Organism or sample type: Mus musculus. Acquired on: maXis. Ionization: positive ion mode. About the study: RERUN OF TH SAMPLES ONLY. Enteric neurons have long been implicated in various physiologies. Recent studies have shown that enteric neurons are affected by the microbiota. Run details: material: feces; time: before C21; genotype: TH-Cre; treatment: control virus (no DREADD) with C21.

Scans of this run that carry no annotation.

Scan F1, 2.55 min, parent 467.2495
ProductMz	RA
96.044	4
180.103	4
193.132	5
252.171	13
318.213	10
320.195	5
362.207	29
363.218	5
375.379	4
380.222	14
423.259	12
424.267	7
425.237	15
426.241	7
467.250	100

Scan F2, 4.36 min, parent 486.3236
ProductMz	RA
133.101	6
145.099	9
156.077	9
161.130	12
171.116	9
173.131	17
185.134	10
187.146	9
197.130	6
199.150	6
203.142	7
283.162	6
354.254	8
356.915	6
424.322	6
445.252	8
447.285	6
486.321	100

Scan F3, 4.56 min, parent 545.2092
ProductMz	RA
355.261	16
393.208	9
394.212	9
409.183	9
411.221	31
412.224	10
429.230	36
430.229	7
447.242	22
448.247	6
465.249	6
491.175	10
509.190	16
527.197	56
528.202	15
529.197	6
543.329	100
545.210	24

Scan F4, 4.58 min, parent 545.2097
ProductMz	RA
137.058	2
355.267	7
393.204	5
409.184	4
411.223	10
412.220	5
429.233	12
430.237	4
445.211	3
447.240	12
465.254	3
509.175	3
525.315	4
527.194	17
528.204	9
542.320	3
543.328	100
545.215	3

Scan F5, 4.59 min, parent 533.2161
ProductMz	RA
142.937	100
143.937	2
144.934	4
147.114	2
355.267	4
399.226	2
413.270	10
414.270	4
417.235	20
434.219	2
435.246	6
436.251	3
447.235	3
448.250	2
465.249	3
483.257	3
531.362	2
533.216	20

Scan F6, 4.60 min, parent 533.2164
ProductMz	RA
121.099	3
142.937	100
144.935	5
160.949	2
399.237	2
413.263	16
414.267	4
417.238	20
418.240	5
429.227	4
431.284	3
434.238	2
435.247	11
435.287	4
447.237	3
463.236	2
531.325	3
533.213	23

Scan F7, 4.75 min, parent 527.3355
ProductMz	RA
131.087	7
145.102	9
147.116	7
161.131	8
173.131	9
175.149	9
185.129	10
187.146	8
189.163	7
201.162	11
231.139	6
433.301	7
451.318	8
469.326	8
483.297	7
509.323	6
525.273	7
527.333	100

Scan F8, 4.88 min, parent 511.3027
ProductMz	RA
187.149	2
399.962	2
509.288	9
511.302	100

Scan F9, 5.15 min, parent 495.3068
ProductMz	RA
451.241	2
495.308	100

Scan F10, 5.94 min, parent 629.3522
ProductMz	RA
225.109	10
226.117	2
313.119	1
357.150	2
365.226	1
409.218	2
427.230	19
428.233	6
431.243	1
437.276	1
477.266	1
559.265	1
603.281	1
629.351	100

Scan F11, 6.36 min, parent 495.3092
ProductMz	RA
184.070	15
342.911	4
395.268	4
493.291	19
495.308	100

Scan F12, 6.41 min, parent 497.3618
ProductMz	RA
184.074	7
458.361	6
495.307	36
497.360	100

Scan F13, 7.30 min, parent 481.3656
ProductMz	RA
123.114	7
133.100	7
135.115	12
149.131	9
161.132	6
163.150	15
165.090	10
175.148	7
177.162	8
187.145	11
189.159	7
215.177	12
217.195	9
229.196	13
233.192	8
269.224	7
273.223	7
481.367	100

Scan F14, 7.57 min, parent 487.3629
ProductMz	RA
187.035	3
263.045	8
319.111	10
320.108	4
375.170	21
376.172	3
487.361	100

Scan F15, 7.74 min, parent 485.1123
ProductMz	RA
375.175	6
485.113	100

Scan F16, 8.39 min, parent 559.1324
ProductMz	RA
559.131	100
559.374	2
559.404	3

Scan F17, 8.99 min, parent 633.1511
ProductMz	RA
223.064	1
239.092	1
284.821	1
285.010	1
297.083	1
299.060	1
343.025	1
355.066	1
357.068	2
358.066	1
361.035	1
373.103	1
633.150	100

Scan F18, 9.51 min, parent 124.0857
ProductMz	RA
79.052	11
92.048	5
106.064	12
107.072	17
120.077	10
121.086	41
122.094	100
124.084	16

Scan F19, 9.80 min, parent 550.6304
ProductMz	RA
142.936	6
209.080	7
284.813	6
475.407	5
548.055	6
550.629	100

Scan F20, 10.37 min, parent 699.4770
ProductMz	RA
64.984	6
123.039	6
193.085	7
217.078	6
223.062	7
299.055	5
311.152	7
362.988	5
645.369	5
671.386	18
672.387	6
696.460	8
697.633	5
697.789	5
699.477	100

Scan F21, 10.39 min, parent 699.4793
ProductMz	RA
190.900	11
197.072	5
209.075	9
225.037	4
645.363	5
671.382	13
672.383	7
697.448	12
697.509	15
697.561	7
699.474	100

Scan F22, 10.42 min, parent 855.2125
ProductMz	RA
223.062	10
283.049	6
285.009	6
299.058	14
301.061	7
355.069	25
356.072	18
357.067	25
358.065	7
359.028	7
360.028	6
371.103	11
372.101	10
432.091	7
447.115	6
853.076	10
853.594	9
855.206	100

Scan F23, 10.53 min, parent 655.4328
ProductMz	RA
115.961	3
190.901	1
325.170	1
417.239	2
418.236	1
443.293	2
445.270	17
446.276	5
460.296	65
461.298	24
462.296	3
478.300	3
652.424	2
653.392	2
653.506	2
653.766	2
655.434	100

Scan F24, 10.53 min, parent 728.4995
ProductMz	RA
209.078	5
242.850	3
267.121	3
311.146	3
600.781	3
685.433	20
686.441	9
687.437	4
725.450	3
725.503	4
726.526	4
728.493	100

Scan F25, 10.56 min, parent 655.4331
ProductMz	RA
123.041	2
124.085	2
181.087	2
190.902	4
223.096	2
255.133	4
445.272	14
446.278	6
460.294	82
461.300	28
462.306	4
652.460	2
653.450	6
655.433	100

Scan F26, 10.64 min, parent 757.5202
ProductMz	RA
109.076	2
679.460	3
733.172	3
755.509	4
755.823	5
757.517	100

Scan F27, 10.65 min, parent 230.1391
ProductMz	RA
107.059	16
117.959	5
118.966	12
119.974	8
124.088	6
128.961	9
129.967	5
148.085	100
149.092	7
172.088	7
230.138	82

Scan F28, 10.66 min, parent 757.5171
ProductMz	RA
124.080	5
146.093	3
211.092	4
505.332	3
589.274	3
711.428	3
754.517	3
755.433	5
755.516	11
755.614	3
755.830	4
757.518	100

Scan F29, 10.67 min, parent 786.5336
ProductMz	RA
117.090	3
124.085	3
144.016	3
164.074	2
447.292	4
783.179	4
783.512	2
783.642	3
783.683	3
784.154	3
784.524	3
786.537	100

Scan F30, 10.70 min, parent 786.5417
ProductMz	RA
115.081	2
123.038	2
124.085	5
233.172	2
283.112	2
339.172	2
766.510	3
783.476	2
783.551	4
783.638	3
784.174	2
784.534	2
784.838	3
786.539	100

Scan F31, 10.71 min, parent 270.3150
ProductMz	RA
95.086	4
102.125	5
184.204	6
186.221	37
187.223	6
270.315	100

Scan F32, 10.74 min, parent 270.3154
ProductMz	RA
125.092	2
184.206	3
186.221	23
187.223	4
270.315	100

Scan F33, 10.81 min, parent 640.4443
ProductMz	RA
115.963	2
117.958	2
123.046	2
209.077	2
235.128	2
351.180	2
413.284	2
469.242	2
637.398	2
637.463	4
638.412	2
638.465	3
640.443	100

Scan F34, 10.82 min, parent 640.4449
ProductMz	RA
195.097	3
237.105	3
251.125	2
295.146	4
397.177	3
637.467	5
637.529	3
638.408	3
638.513	2
638.913	3
640.444	100

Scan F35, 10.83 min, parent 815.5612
ProductMz	RA
117.090	2
123.040	2
179.064	2
181.092	3
649.324	2
813.496	3
813.550	3
815.559	100

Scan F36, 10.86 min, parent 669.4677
ProductMz	RA
135.117	3
162.997	3
184.888	4
190.904	3
191.027	4
195.104	3
237.112	3
251.125	4
267.108	3
293.090	3
640.439	3
666.459	3
667.360	3
667.429	6
667.484	10
669.464	100

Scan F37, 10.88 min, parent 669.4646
ProductMz	RA
111.117	3
137.053	3
189.011	3
209.080	3
237.108	4
667.468	6
669.463	100

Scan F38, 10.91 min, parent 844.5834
ProductMz	RA
175.135	2
216.924	2
295.116	3
844.581	100

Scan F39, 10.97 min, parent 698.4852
ProductMz	RA
123.040	3
163.033	3
235.127	3
237.105	3
678.440	3
695.461	9
695.504	8
696.503	4
696.793	3
698.486	100

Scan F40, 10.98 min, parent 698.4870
ProductMz	RA
123.040	4
148.982	2
179.065	2
179.099	2
181.084	3
205.044	3
221.078	2
236.099	3
365.192	2
427.224	2
669.464	4
695.462	3
695.512	3
698.486	100

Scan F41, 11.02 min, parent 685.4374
ProductMz	RA
117.089	6
158.964	5
173.155	4
197.084	7
249.148	5
333.017	5
393.190	5
519.250	4
621.992	5
682.796	7
682.970	5
683.128	7
683.453	11
683.514	10
685.439	100

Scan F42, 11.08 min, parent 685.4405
ProductMz	RA
175.033	4
194.965	4
226.948	6
295.118	4
519.250	5
627.567	6
682.458	10
682.783	5
683.121	4
683.455	13
683.548	7
683.621	5
683.789	5
685.436	100

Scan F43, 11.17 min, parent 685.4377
ProductMz	RA
80.947	1
115.961	1
123.039	1
184.887	1
209.076	1
226.950	1
253.140	1
323.156	1
682.458	1
682.552	1
682.684	1
682.799	1
682.940	1
683.316	1
683.460	2
683.552	1
683.590	2
685.436	100

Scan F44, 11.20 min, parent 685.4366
ProductMz	RA
683.508	1
685.435	100

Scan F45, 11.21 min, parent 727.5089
ProductMz	RA
685.435	100
686.439	42
687.441	12
688.444	2
703.446	1
727.507	8

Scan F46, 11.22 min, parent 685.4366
ProductMz	RA
685.435	100

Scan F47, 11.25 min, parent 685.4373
ProductMz	RA
685.435	100

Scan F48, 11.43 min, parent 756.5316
ProductMz	RA
90.977	4
158.962	8
184.889	6
216.915	3
226.950	4
283.110	4
329.162	4
559.506	4
686.516	4
753.573	4
756.528	100

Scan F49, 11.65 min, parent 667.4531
ProductMz	RA
90.974	7
158.962	13
163.070	4
216.921	4
226.950	29
465.076	4
495.278	4
496.274	6
648.107	7
665.493	6
665.542	7
667.451	100

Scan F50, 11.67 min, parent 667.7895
ProductMz	RA
90.974	6
107.966	3
158.962	4
165.050	4
189.018	4
197.077	3
200.953	3
226.950	13
235.129	3
495.259	3
601.455	3
632.447	3
648.106	3
648.773	3
665.437	5
665.490	4
665.533	5
667.787	100

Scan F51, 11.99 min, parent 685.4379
ProductMz	RA
90.975	3
158.959	5
207.032	4
216.921	7
218.920	3
221.084	4
226.951	10
239.093	4
299.065	4
341.017	5
355.069	7
359.028	6
360.027	3
429.087	6
430.086	3
682.466	4
683.599	3
685.434	100
